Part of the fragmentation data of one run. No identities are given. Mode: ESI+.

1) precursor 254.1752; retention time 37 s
195.1143; 999
167.1167; 223
196.1163; 219
125.0736; 133
122.0941; 90
237.1366; 79
194.1312; 69
98.0623; 68
70.0680; 47
99.0662; 42

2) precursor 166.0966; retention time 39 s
103.0561; 999
120.0836; 755
91.0555; 227
105.0464; 214
95.0498; 150
77.0397; 147
121.0868; 132
102.0444; 74
93.0731; 54
104.0583; 43

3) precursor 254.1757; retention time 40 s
195.1157; 999
167.1224; 232
196.1188; 156
168.1182; 148
194.1387; 96
125.0816; 90
122.1007; 62
166.1324; 62
70.0627; 60
193.0981; 55

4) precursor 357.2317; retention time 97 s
244.1305; 999
147.0782; 544
227.1084; 275
130.0541; 206
183.1509; 191
245.1311; 185
188.0738; 113
129.1007; 104
208.1082; 101
186.9741; 93

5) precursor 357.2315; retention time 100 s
244.1305; 999
147.0801; 362
227.1042; 211
98.0601; 107
245.1279; 105
183.1936; 66
214.0905; 63
249.1516; 61
209.1025; 59
84.0460; 54

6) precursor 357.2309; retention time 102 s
244.1270; 999
147.0775; 337
245.1250; 164
130.0540; 118
183.1477; 99
227.1061; 82
84.0441; 80
195.0694; 68
118.0678; 57
117.0727; 55

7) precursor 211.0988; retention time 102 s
168.0689; 999
196.0635; 251
183.0890; 103
114.0988; 84
169.0753; 76
72.0829; 70
193.0716; 70
177.1112; 64
93.0452; 60
184.1041; 60

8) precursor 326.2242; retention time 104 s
213.1236; 999
214.1238; 141
70.0680; 102
116.0748; 99
98.0620; 97
215.1363; 77
235.0896; 67
183.1571; 62
126.0449; 52
86.0988; 47

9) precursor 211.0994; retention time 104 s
168.0681; 999
183.0925; 607
196.0681; 418
110.0715; 242
169.0746; 148
184.0972; 146
197.0722; 77
138.1433; 73
156.0751; 73
167.0621; 71

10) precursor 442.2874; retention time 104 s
230.1149; 999
213.0870; 365
244.1309; 191
185.1702; 139
86.0976; 128
231.1267; 128
147.0808; 98
211.1487; 93
366.1217; 75
120.0848; 70

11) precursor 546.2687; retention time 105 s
332.1459; 999
235.0889; 472
333.1516; 271
185.0974; 228
157.0995; 219
187.1109; 194
217.0867; 133
213.0845; 118
142.0845; 95
119.0839; 90

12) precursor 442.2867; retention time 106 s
230.1163; 999
244.1307; 174
213.0876; 154
86.0962; 140
185.1645; 109
173.1318; 94
231.1214; 94
188.0717; 81
70.0654; 75
149.0638; 44

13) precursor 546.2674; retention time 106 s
332.1466; 999
235.0932; 557
185.0924; 450
187.1095; 353
333.1485; 341
157.0957; 163
148.0651; 153
203.1080; 147
167.0788; 121
314.1282; 111

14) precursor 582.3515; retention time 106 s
215.1404; 999
129.1055; 717
240.1366; 344
351.1749; 279
216.1474; 203
368.1931; 181
465.2469; 164
195.0836; 130
343.2406; 124
254.1671; 121

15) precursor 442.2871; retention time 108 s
230.1152; 999
244.1279; 126
213.0905; 123
86.0959; 81
70.0689; 80
185.1671; 66
231.1177; 60
133.0620; 47
173.1316; 29

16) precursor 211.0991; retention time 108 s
168.0707; 999
196.0652; 379
183.0935; 304
169.0731; 163
184.0953; 55
197.0668; 54
182.0813; 46
167.0651; 38
181.0755; 25
142.0549; 25

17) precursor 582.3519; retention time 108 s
129.1034; 999
215.1416; 596
240.1329; 472
343.2313; 321
351.1651; 237
465.2338; 190
368.1930; 165
195.1076; 134
84.0808; 109
70.0628; 97

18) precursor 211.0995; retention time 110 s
168.0698; 999
196.0639; 346
183.0928; 315
169.0714; 85
197.0663; 81
193.0778; 52
184.0984; 41
181.0756; 29
110.0740; 26
194.0826; 26

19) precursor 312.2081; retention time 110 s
213.1235; 999
214.1258; 158
116.0721; 156
169.1377; 132
156.0763; 71
224.1381; 52
207.1073; 49
222.1101; 48
197.1283; 45
110.0662; 44

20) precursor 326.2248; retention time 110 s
213.1254; 999
70.0681; 179
86.0976; 158
116.0721; 107
138.0685; 82
195.0873; 80
214.1208; 80
274.1148; 76
240.1991; 68
71.0692; 67

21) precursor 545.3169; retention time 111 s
215.1426; 999
230.1143; 480
316.1832; 273
195.0740; 148
331.1560; 133
153.1018; 98
285.1502; 97
212.1088; 94
203.1080; 88
171.1150; 83

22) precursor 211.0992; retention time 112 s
168.0691; 999
196.0639; 273
183.0954; 137
169.0771; 106
182.0869; 86
197.0674; 58
110.0728; 52
193.0849; 38
96.0783; 37
98.0602; 34

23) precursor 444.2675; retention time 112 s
244.1319; 999
230.1148; 628
147.0797; 360
173.1299; 347
227.1037; 226
213.0920; 137
245.1367; 96
70.0669; 95
231.1083; 87
130.0523; 71

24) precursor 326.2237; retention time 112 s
213.1253; 999
215.1371; 133
98.0642; 114
190.0269; 110
116.0681; 95
70.0662; 88
203.0820; 84
173.0464; 82
157.1707; 80
184.0833; 80

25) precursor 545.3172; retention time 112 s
215.1412; 999
230.1144; 774
316.1880; 357
119.0818; 276
216.1463; 212
195.0812; 174
331.1622; 170
298.1696; 150
213.0880; 123
231.1124; 106

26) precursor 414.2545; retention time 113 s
244.1304; 999
213.1234; 226
147.0794; 139
143.1148; 132
130.0506; 127
245.1328; 121
227.1021; 104
127.0847; 50
110.0801; 47
116.0749; 47

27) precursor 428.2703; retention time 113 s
244.1320; 999
147.0775; 306
185.1312; 173
215.1329; 146
245.1324; 146
217.1202; 118
314.1758; 116
157.1329; 111
227.1075; 96
87.1000; 90

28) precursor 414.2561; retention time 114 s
244.1310; 999
147.0774; 776
130.0511; 195
227.1029; 176
213.1263; 165
86.0975; 136
245.1369; 123
70.0651; 85
143.1204; 82
171.1068; 45

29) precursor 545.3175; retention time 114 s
215.1394; 999
230.1165; 665
203.0644; 325
212.1089; 239
331.1678; 230
227.1056; 227
231.1177; 221
159.0783; 205
119.0800; 199
244.1306; 169

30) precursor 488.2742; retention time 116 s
341.1843; 999
244.1259; 885
229.1558; 719
217.1358; 510
245.1306; 482
120.0838; 375
181.1006; 256
147.0777; 186
342.1884; 175
199.0703; 165

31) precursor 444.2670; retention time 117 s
244.1303; 999
227.1031; 265
231.0975; 265
230.1128; 209
245.1238; 192
130.0546; 170
86.0963; 143
147.0811; 143
173.1278; 112
169.1353; 84

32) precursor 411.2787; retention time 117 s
213.1242; 999
244.1314; 164
171.1477; 139
70.0668; 121
214.1302; 101
116.0716; 83
72.0829; 65
249.0611; 45
333.1300; 43
227.1096; 42

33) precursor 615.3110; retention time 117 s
247.1114; 999
248.1180; 213
370.1819; 154
240.1373; 146
369.1783; 138
205.0968; 128
560.4163; 126
351.1592; 115
323.1774; 99
286.1474; 93

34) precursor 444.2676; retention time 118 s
244.1298; 999
173.1304; 328
147.0766; 283
227.1061; 173
245.1307; 135
212.1081; 108
70.0684; 90
232.0988; 86
86.0977; 85
215.1408; 85

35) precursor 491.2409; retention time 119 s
229.1550; 999
182.0466; 732
244.1275; 695
341.1823; 445
217.1314; 307
183.0479; 280
245.1261; 232
246.0514; 183
427.2163; 166
263.0731; 140

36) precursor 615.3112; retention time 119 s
247.1133; 999
240.1351; 188
351.1696; 152
369.1769; 126
248.1155; 121
249.1075; 107
129.1047; 102
358.1421; 74
341.1839; 68
466.2306; 65

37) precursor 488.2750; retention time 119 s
341.1852; 999
229.1555; 854
217.1344; 794
244.1341; 530
245.1321; 237
164.0359; 207
342.1877; 188
218.1450; 175
183.1510; 169
182.0434; 166

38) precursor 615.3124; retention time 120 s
247.1128; 999
129.1052; 149
369.1791; 144
351.1646; 107
240.1304; 101
209.0958; 87
286.1384; 73
248.1161; 71
150.0597; 67
84.0819; 62

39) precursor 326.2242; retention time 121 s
213.1254; 999
70.0669; 349
183.1472; 286
86.0976; 221
98.0621; 201
116.0707; 201
215.1457; 177
172.0500; 133
214.1300; 112
222.1291; 107

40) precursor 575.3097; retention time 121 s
217.1329; 999
428.2172; 548
245.1297; 477
429.2140; 396
120.0836; 392
331.1658; 354
213.1243; 237
198.1213; 185
226.1214; 172
218.1354; 165

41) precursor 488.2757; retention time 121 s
341.1816; 999
217.1356; 773
244.1320; 721
245.1281; 601
342.1854; 295
120.0817; 286
147.0779; 240
215.1429; 238
229.1592; 226
240.0904; 163

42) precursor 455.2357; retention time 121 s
215.1404; 999
167.0808; 223
216.1391; 143
213.0821; 138
292.1301; 110
70.0646; 94
225.1162; 87
103.0578; 83
168.0880; 83
127.0879; 81

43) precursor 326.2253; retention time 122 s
213.1265; 999
86.0976; 249
70.0664; 167
215.1460; 135
98.0640; 114
214.1250; 108
183.1542; 93
116.0720; 68
229.1564; 68
190.0282; 66

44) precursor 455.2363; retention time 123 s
215.1422; 999
216.1445; 174
169.1347; 115
70.0691; 98
167.0816; 95
195.0776; 80
292.1335; 36
223.0691; 35
213.0903; 34
170.1417; 34

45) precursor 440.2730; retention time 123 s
212.1031; 999
184.1113; 482
196.0621; 424
229.1542; 405
211.1462; 308
167.0831; 255
230.1165; 255
327.1794; 226
213.1040; 212
183.1514; 188

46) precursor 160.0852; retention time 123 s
117.0570; 999
118.0700; 677
145.0522; 555
119.0742; 388
144.0483; 355
130.0726; 344
77.0408; 322
132.0510; 322
105.0537; 300
115.0583; 300

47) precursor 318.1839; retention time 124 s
300.1742; 999
227.1219; 485
255.1137; 409
120.0828; 371
84.0811; 324
153.1016; 240
125.0736; 237
130.0733; 184
244.1741; 184
181.1000; 181

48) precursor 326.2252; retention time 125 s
213.1229; 999
183.1522; 353
116.0696; 283
70.0662; 225
214.1264; 165
86.0976; 155
229.1539; 127
215.1363; 118
190.0376; 113
146.0275; 100

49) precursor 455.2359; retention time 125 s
215.1406; 999
181.1008; 174
211.1386; 155
245.1180; 155
197.1223; 143
70.0681; 133
214.1091; 123
237.0286; 97
213.0903; 87
86.1035; 85

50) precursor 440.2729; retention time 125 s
212.1051; 999
184.1099; 708
183.1490; 355
229.1519; 302
169.1323; 241
125.0665; 232
211.1459; 232
195.0772; 210
116.0748; 207
199.1161; 185

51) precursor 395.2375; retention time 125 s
155.0932; 999
266.1248; 719
249.1024; 616
217.1165; 348
245.1088; 328
363.1722; 316
110.0734; 288
199.1062; 288
334.1805; 217
206.1269; 205

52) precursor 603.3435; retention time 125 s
244.1299; 999
261.1258; 148
197.1307; 127
245.1336; 112
147.0783; 102
407.1902; 96
169.1372; 93
360.1902; 61
136.0792; 52
233.1344; 46

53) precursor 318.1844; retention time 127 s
300.1695; 999
244.1656; 608
227.1192; 484
181.0980; 385
153.1012; 354
301.1706; 294
125.0736; 269
130.0692; 269
255.1179; 266
70.0673; 241

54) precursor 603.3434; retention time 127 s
244.1314; 999
197.1305; 170
169.1351; 141
245.1355; 133
261.1239; 101
407.1949; 98
147.0786; 98
136.0779; 89
227.1053; 69
504.2475; 68

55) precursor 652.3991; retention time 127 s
314.1741; 999
217.1208; 312
339.2047; 253
315.1756; 202
322.1806; 197
208.1069; 143
634.3551; 135
276.1722; 88
209.0959; 74
181.0988; 73

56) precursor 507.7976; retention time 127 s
217.1194; 999
314.1766; 502
266.1275; 371
363.1796; 323
474.2044; 311
110.0718; 299
346.1568; 295
295.1535; 279
473.2219; 274
208.1092; 266

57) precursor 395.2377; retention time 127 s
266.1286; 999
155.0938; 679
110.0721; 577
217.1177; 304
328.1463; 270
249.0975; 196
314.1660; 183
120.0820; 167
238.1336; 155
208.1149; 136

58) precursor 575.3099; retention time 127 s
428.2164; 999
217.1305; 912
331.1589; 619
226.1210; 535
230.1134; 410
245.1294; 407
198.1272; 353
120.0863; 336
244.1290; 289
332.1644; 195

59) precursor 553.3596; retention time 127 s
244.1288; 999
211.1461; 215
147.0769; 185
343.1878; 152
183.1478; 132
245.1350; 100
212.1003; 96
227.1121; 77
184.1143; 68
327.1629; 63

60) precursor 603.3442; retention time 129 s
244.1321; 999
197.1298; 173
147.0774; 116
169.1344; 100
407.1933; 86
360.1922; 74
233.1275; 64
245.1338; 62
136.0786; 62
504.2423; 57

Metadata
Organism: Pseudomonas aeruginosa
MS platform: microTOF LC
Strain: PA14
Extract: ethyl acetate/methanol
Genotype: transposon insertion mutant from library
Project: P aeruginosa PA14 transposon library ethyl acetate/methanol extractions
